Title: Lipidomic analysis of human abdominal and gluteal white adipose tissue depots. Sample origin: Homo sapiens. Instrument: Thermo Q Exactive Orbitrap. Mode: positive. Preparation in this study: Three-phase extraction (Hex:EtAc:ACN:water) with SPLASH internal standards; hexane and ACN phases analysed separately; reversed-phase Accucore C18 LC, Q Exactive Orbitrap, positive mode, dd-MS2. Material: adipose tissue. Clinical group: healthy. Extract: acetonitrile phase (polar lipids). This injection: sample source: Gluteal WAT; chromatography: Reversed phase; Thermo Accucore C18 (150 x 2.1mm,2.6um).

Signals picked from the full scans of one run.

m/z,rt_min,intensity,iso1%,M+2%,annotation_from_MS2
746.5635,2.97,7.0e5,43,10,
259.1696,2.97,6.9e5,-,-,
512.4168,3.01,2.8e6,29,4,C26H58NO8+
372.3478,3.01,1.0e6,-,-,
380.3376,3.01,8.4e5,24,-,
399.1788,3.01,7.2e5,-,-,
702.5375,3.06,1.1e6,37,-,C35H76NO12+
468.3905,3.10,2.6e6,26,5,
658.5113,3.10,1.5e6,37,10,C33H72NO11+
530.3485,3.15,2.6e7,35,6,
502.3172,3.15,2.1e7,32,6,C29H44NO6+
485.2907,3.15,1.2e7,34,-,C29H41O6+
507.2726,3.15,3.8e6,28,-,
556.3449,3.15,3.3e6,35,-,
523.2467,3.15,2.9e6,31,-,
516.3331,3.15,2.1e6,-,-,C30H46NO6+
614.4846,3.15,2.0e6,33,7,
528.3136,3.15,1.5e6,-,-,
555.3485,3.15,8.5e5,-,-,
337.2013,3.15,7.3e5,-,-,C19H29O5+
350.3269,3.19,6.3e5,21,-,
570.4584,3.23,2.6e6,34,6,C29H64NO9+
496.3408,3.28,1.2e7,26,5,LPC 16:0; C24H50NO7P [M+H]+
336.3264,3.28,2.0e6,-,-,C22H42NO+
376.3189,3.28,1.9e6,-,-,
380.3376,3.28,1.1e6,22,-,
399.3951,3.28,1.1e6,-,-,
529.4000,3.32,2.8e7,29,5,
383.2047,3.32,5.6e6,20,3,
526.4322,3.32,3.1e6,30,6,
551.3821,3.32,1.1e6,-,-,
522.3561,3.37,4.6e6,30,5,LPC 18:1; C26H52NO7P [M+H]+
374.3031,3.37,1.9e6,-,-,
528.3940,3.37,1.7e6,-,-,
319.2845,3.37,8.6e5,-,-,Triethylene Glycol Monododecyl Ether; C18H38O4 [M+H]+
397.3790,3.37,8.3e5,-,-,
336.3111,3.37,8.3e5,-,-,
712.4539,3.41,3.4e7,42,-,
717.4090,3.41,7.3e6,39,-,
352.3209,3.41,5.1e6,22,-,C22H42NO2+
482.4055,3.41,4.3e6,27,4,
259.1690,3.41,4.1e6,-,-,
740.4827,3.41,3.8e6,43,-,
733.3821,3.41,1.5e6,55,-,
714.4693,3.45,1.6e9,45,11,
719.4235,3.45,1.6e8,44,11,
742.4994,3.45,1.2e8,48,13,
735.3974,3.45,5.7e7,47,15,
473.1920,3.45,2.5e7,26,-,
307.1287,3.45,1.8e7,19,-,
728.4835,3.45,1.0e7,44,-,
529.2547,3.45,1.0e7,32,-,
585.3173,3.45,8.1e6,38,-,
361.2227,3.45,4.7e6,-,-,Tributyl citrate; C18H32O7 [M+H]+
378.2492,3.45,1.6e6,-,-,
363.1910,3.45,1.3e6,-,-,
325.1392,3.45,1.3e6,-,-,
787.4106,3.45,1.1e6,-,-,
755.4946,3.45,9.8e5,-,-,
487.3529,3.45,9.7e5,38,-,
259.1544,3.45,8.1e5,21,-,C13H23O5+
836.5041,3.45,6.7e5,55,-,
480.3089,3.50,1.2e6,19,-,LPE 18:1; C23H46NO7P [M+H]+
275.2582,3.50,7.1e5,-,-,
438.3792,3.54,5.7e6,26,6,
406.2808,3.54,3.3e6,23,4,C20H40NO7+
675.4665,3.54,1.1e6,-,-,
654.3328,3.59,2.3e6,36,9,
730.4635,3.59,1.3e6,48,-,
682.3640,3.59,9.1e5,43,-,
394.3532,3.63,2.0e6,21,-,C21H48NO5+
315.2534,3.63,8.4e5,-,-,Dibutyl sebacate; C18H34O4 [M+H]+
672.5270,3.63,7.1e5,36,-,
309.3269,3.68,1.2e6,-,-,
480.3461,3.72,2.3e6,27,-,C24H51NO6P+
628.5009,3.72,1.0e6,37,-,C32H70NO10+
485.3613,3.77,3.0e6,-,-,
427.3581,3.77,1.8e6,-,-,C29H47O2+
584.4746,3.77,1.2e6,37,7,
430.3902,3.77,1.0e6,-,-,C25H52NO4+
471.4533,3.81,6.6e5,29,-,C28H59N2O3+
440.4109,3.86,3.3e6,31,-,C27H54NO3+
358.3686,3.86,2.6e6,22,-,
540.4483,3.86,1.6e6,33,7,
312.3630,3.86,6.7e5,21,-,
438.2990,3.90,1.2e6,-,-,C21H45NO6P+
404.3017,3.95,1.7e7,23,3,C21H42NO6+
409.2568,3.95,7.8e6,23,-,
432.3329,3.95,6.4e6,25,-,
271.1909,3.95,3.6e6,15,-,C15H27O4+
425.2308,3.95,2.9e6,-,-,
496.4220,3.95,2.3e6,27,6,
412.3906,3.99,1.0e6,25,-,C24H50N3O2+
452.3957,4.08,3.2e6,26,4,
515.2912,4.08,3.2e6,26,-,
584.4747,4.13,9.5e5,32,-,C30H66NO9+
300.2904,4.17,2.6e6,20,-,
408.3694,4.17,1.2e6,26,-,
430.3903,4.21,2.4e6,27,-,
400.3796,4.21,1.4e6,27,-,C24H50NO3+
